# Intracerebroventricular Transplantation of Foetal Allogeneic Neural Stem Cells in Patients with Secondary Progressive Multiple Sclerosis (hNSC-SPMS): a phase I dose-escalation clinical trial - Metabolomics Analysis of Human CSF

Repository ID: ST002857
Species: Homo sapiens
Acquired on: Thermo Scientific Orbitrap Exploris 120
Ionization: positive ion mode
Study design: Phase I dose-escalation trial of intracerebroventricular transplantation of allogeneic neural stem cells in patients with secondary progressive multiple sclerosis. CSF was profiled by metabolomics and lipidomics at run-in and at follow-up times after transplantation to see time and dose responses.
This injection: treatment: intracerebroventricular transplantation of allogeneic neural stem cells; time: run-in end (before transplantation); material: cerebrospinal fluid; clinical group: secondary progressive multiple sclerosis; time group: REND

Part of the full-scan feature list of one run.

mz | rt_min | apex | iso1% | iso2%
214.0035 | 0.85 | 4.9e4 | - | -
177.0394 | 0.85 | 1.7e5 | - | -
111.5219 | 0.85 | 9.2e4 | - | -
88.0758 | 0.85 | 6.4e4 | - | -
140.9958 | 0.85 | 5.4e4 | - | -
186.9927 | 0.86 | 1.0e5 | - | -
137.9875 | 0.86 | 8.9e4 | - | -
141.0183 | 0.86 | 5.9e4 | - | -
90.0085 | 0.86 | 3.5e5 | - | -
190.9875 | 0.86 | 1.1e5 | - | -
158.9613 | 0.87 | 1.7e5 | - | -
128.9509 | 0.87 | 7.6e4 | - | -
142.9665 | 0.87 | 6.0e4 | - | -
126.9717 | 0.87 | 9.9e4 | - | -
186.9562 | 0.87 | 4.9e4 | - | -
295.0595 | 0.87 | 4.8e4 | - | -
114.9717 | 0.88 | 7.5e4 | - | -
170.9816 | 0.88 | 5.9e4 | - | -
204.1230 | 0.89 | 7.9e5 | 9 | -
338.3418 | 0.89 | 5.4e4 | - | -
169.9773 | 0.89 | 5.0e4 | - | -
173.0420 | 0.89 | 7.0e5 | - | -
160.9644 | 0.89 | 1.2e5 | - | -
132.5120 | 0.89 | 1.0e5 | - | -
250.9849 | 0.89 | 8.2e4 | - | -
144.0199 | 0.89 | 6.8e4 | - | -
240.9561 | 0.89 | 5.4e4 | - | -
140.0694 | 0.89 | 4.8e4 | - | -
246.0059 | 0.89 | 4.8e4 | - | -
135.0030 | 0.89 | 1.7e5 | - | -
140.9872 | 0.89 | 1.3e5 | - | -
211.0689 | 0.89 | 1.0e5 | - | -
161.9696 | 0.89 | 6.5e4 | - | -
143.9590 | 0.89 | 5.4e4 | - | -
230.9825 | 0.90 | 1.0e5 | - | -
224.1281 | 0.90 | 8.7e4 | - | -
233.9821 | 0.90 | 3.2e5 | - | -
133.0319 | 0.90 | 2.5e5 | - | -
166.0723 | 0.90 | 1.8e5 | - | -
291.9876 | 0.90 | 1.0e5 | - | -
137.5241 | 0.90 | 9.9e4 | - | -
144.4937 | 0.90 | 9.4e4 | - | -
283.1401 | 0.90 | 7.3e4 | - | -
427.0171 | 0.90 | 7.1e4 | - | -
149.0320 | 0.90 | 6.0e4 | - | -
272.0077 | 0.90 | 5.9e4 | - | -
275.0087 | 0.90 | 5.7e4 | - | -
251.9927 | 0.90 | 5.5e4 | - | -
262.1285 | 0.91 | 8.2e5 | - | -
147.0288 | 0.91 | 7.9e5 | - | -
230.9901 | 0.91 | 7.5e5 | - | -
335.9775 | 0.91 | 6.5e5 | - | -
193.0343 | 0.91 | 6.3e5 | - | -
407.0433 | 0.91 | 6.3e5 | - | -
285.9848 | 0.91 | 5.9e5 | - | -
159.0277 | 0.91 | 5.5e5 | - | -
236.9982 | 0.91 | 5.2e5 | - | -
229.1547 | 0.91 | 4.3e5 | - | -
212.0078 | 0.91 | 4.1e5 | - | -
157.0131 | 0.91 | 4.0e5 | - | -
241.1547 | 0.91 | 3.8e5 | - | -
409.0195 | 0.91 | 3.5e5 | - | -
436.9854 | 0.91 | 3.2e5 | - | -
429.0252 | 0.91 | 3.0e5 | - | -
292.9591 | 0.91 | 2.8e5 | - | -
139.0026 | 0.91 | 2.6e5 | - | -
291.9760 | 0.91 | 2.6e5 | - | -
460.9627 | 0.91 | 2.4e5 | - | -
152.0473 | 0.91 | 2.4e5 | - | -
205.0287 | 0.91 | 2.2e5 | - | -
313.0643 | 0.91 | 2.2e5 | - | -
246.9534 | 0.91 | 2.2e5 | - | -
204.0190 | 0.91 | 2.1e5 | - | -
306.9859 | 0.91 | 2.0e5 | - | -
110.5218 | 0.91 | 1.9e5 | - | -
307.0240 | 0.91 | 1.7e5 | - | -
165.0069 | 0.91 | 1.7e5 | - | -
166.0533 | 0.91 | 1.6e5 | - | -
145.5128 | 0.91 | 1.6e5 | - | -
393.9830 | 0.91 | 1.6e5 | - | -
269.9695 | 0.91 | 1.6e5 | - | -
476.3219 | 0.91 | 1.5e5 | 30 | -
284.1340 | 0.91 | 1.4e5 | - | -
282.9303 | 0.91 | 1.4e5 | - | -
295.9743 | 0.91 | 1.4e5 | - | -
328.9834 | 0.91 | 1.4e5 | - | -
153.4990 | 0.91 | 1.2e5 | - | -
125.0711 | 0.91 | 1.2e5 | - | -
290.9784 | 0.91 | 1.1e5 | - | -
338.9856 | 0.91 | 1.1e5 | - | -
344.9210 | 0.91 | 1.0e5 | - | -
286.9832 | 0.91 | 1.0e5 | - | -
154.5181 | 0.91 | 1.0e5 | - | -
225.9798 | 0.91 | 1.0e5 | - | -
197.9848 | 0.91 | 9.8e4 | - | -
305.9673 | 0.91 | 8.9e4 | - | -
261.0092 | 0.91 | 8.8e4 | - | -
297.9713 | 0.91 | 8.5e4 | - | -
173.9848 | 0.91 | 8.3e4 | - | -
157.0208 | 0.91 | 8.0e4 | - | -
186.1125 | 0.91 | 7.9e4 | - | -
256.0302 | 0.91 | 6.7e4 | - | -
262.9979 | 0.91 | 6.6e4 | - | -
201.9558 | 0.91 | 5.6e4 | - | -
110.0602 | 0.91 | 5.4e4 | - | -
674.9717 | 0.91 | 5.3e4 | - | -
256.1028 | 0.91 | 4.8e4 | - | -
121.0649 | 0.91 | 4.5e5 | - | -
250.0380 | 0.91 | 3.5e5 | - | -
113.0347 | 0.91 | 3.0e5 | - | -
375.9962 | 0.91 | 1.6e5 | - | -
219.9665 | 0.91 | 1.4e5 | - | -
136.0618 | 0.91 | 1.3e5 | - | -
480.1573 | 0.91 | 1.1e5 | - | -
174.0341 | 0.91 | 7.9e4 | - | -
491.8924 | 0.91 | 7.8e4 | - | -
166.0072 | 0.91 | 5.9e4 | - | -
241.2162 | 0.91 | 5.9e4 | - | -
240.9872 | 0.91 | 5.6e4 | - | -
156.0655 | 0.91 | 4.7e4 | - | -
136.0758 | 0.92 | 3.0e5 | - | -
260.9724 | 0.92 | 2.3e5 | - | -
229.9746 | 0.92 | 1.7e5 | - | -
147.0441 | 0.92 | 1.6e5 | - | -
268.1040 | 0.92 | 1.4e5 | - | -
99.0443 | 0.92 | 1.1e5 | - | -
123.0442 | 0.92 | 9.7e4 | - | -
271.0012 | 0.92 | 8.6e4 | - | -
262.9694 | 0.92 | 7.9e4 | - | -
76.0393 | 0.92 | 7.8e4 | - | -
304.9122 | 0.92 | 7.3e4 | - | -
202.0291 | 0.92 | 6.0e4 | - | -
83.0856 | 0.92 | 5.0e4 | - | -
313.2738 | 0.92 | 7.7e5 | 22 | -
261.0581 | 0.92 | 3.9e5 | - | -
133.5149 | 0.92 | 2.6e5 | - | -
162.0761 | 0.92 | 2.5e5 | - | -
184.0580 | 0.92 | 1.8e5 | - | -
171.1128 | 0.92 | 1.4e5 | - | -
155.9743 | 0.92 | 9.7e4 | - | -
96.0446 | 0.92 | 5.4e4 | - | -
119.5175 | 0.92 | 5.3e4 | - | -
355.2844 | 0.92 | 4.9e4 | - | -
224.9957 | 0.92 | 4.7e4 | - | -
154.0475 | 0.93 | 1.9e5 | - | -
203.0526 | 0.93 | 1.8e5 | - | -
132.0656 | 0.93 | 1.4e5 | - | -
114.0551 | 0.93 | 2.2e5 | - | -
110.5218 | 0.94 | 2.4e5 | - | -
213.0370 | 0.94 | 6.8e4 | - | -
101.0115 | 0.94 | 5.7e4 | - | -
181.0529 | 0.94 | 3.2e5 | - | -
297.0825 | 0.94 | 3.9e5 | - | -
373.0981 | 0.94 | 3.2e5 | - | -
305.0980 | 0.94 | 2.3e5 | - | -
229.0319 | 0.94 | 9.7e4 | - | -
298.0816 | 0.94 | 7.7e4 | - | -
191.0550 | 0.94 | 6.9e4 | - | -
269.0880 | 0.94 | 5.9e4 | - | -
148.0605 | 0.94 | 5.4e4 | - | -
281.0513 | 0.94 | 4.7e4 | - | -
341.3051 | 0.95 | 1.4e5 | - | -
327.0799 | 0.95 | 1.1e5 | - | -
83.5359 | 0.95 | 7.1e4 | - | -
291.0700 | 0.95 | 5.2e4 | - | -
341.2687 | 0.95 | 1.0e5 | 26 | -
508.1887 | 0.95 | 7.3e4 | - | -
170.9816 | 0.96 | 5.5e4 | - | -
301.9958 | 0.96 | 5.5e4 | - | -
142.9665 | 0.98 | 5.4e4 | - | -
107.5176 | 0.98 | 5.7e4 | - | -
153.0910 | 0.98 | 4.8e4 | - | -
223.0636 | 0.98 | 8.1e5 | - | -
190.9875 | 0.98 | 8.8e4 | - | -
195.0876 | 0.98 | 6.8e4 | - | -
119.0295 | 0.98 | 6.8e4 | - | -
90.5071 | 0.99 | 3.2e5 | - | -
299.0618 | 0.99 | 1.1e5 | - | -
101.0118 | 0.99 | 7.0e4 | - | -
201.1121 | 0.99 | 4.7e4 | - | -
151.0754 | 1.00 | 5.5e4 | - | -
87.5054 | 1.00 | 4.7e4 | - | -
120.0809 | 1.00 | 3.1e5 | - | -
225.0429 | 1.00 | 5.0e4 | - | -
95.0857 | 1.00 | 5.0e4 | - | -
214.0036 | 1.01 | 5.2e4 | - | -
360.3190 | 1.01 | 1.0e5 | - | -
174.9566 | 1.01 | 5.0e4 | - | -
448.2907 | 1.02 | 3.3e5 | - | -
159.0652 | 1.02 | 5.5e4 | - | -
113.0295 | 1.03 | 6.4e4 | - | -
71.0290 | 1.03 | 6.2e4 | - | -
173.0789 | 1.03 | 5.0e4 | - | -
101.0599 | 1.03 | 5.6e4 | - | -
204.9794 | 1.04 | 6.2e4 | - | -
221.9821 | 1.05 | 7.2e4 | - | -
87.5056 | 1.05 | 4.7e4 | - | -
197.9848 | 1.05 | 5.0e5 | - | -
253.2162 | 1.05 | 2.2e5 | - | -
244.9981 | 1.05 | 1.4e5 | - | -
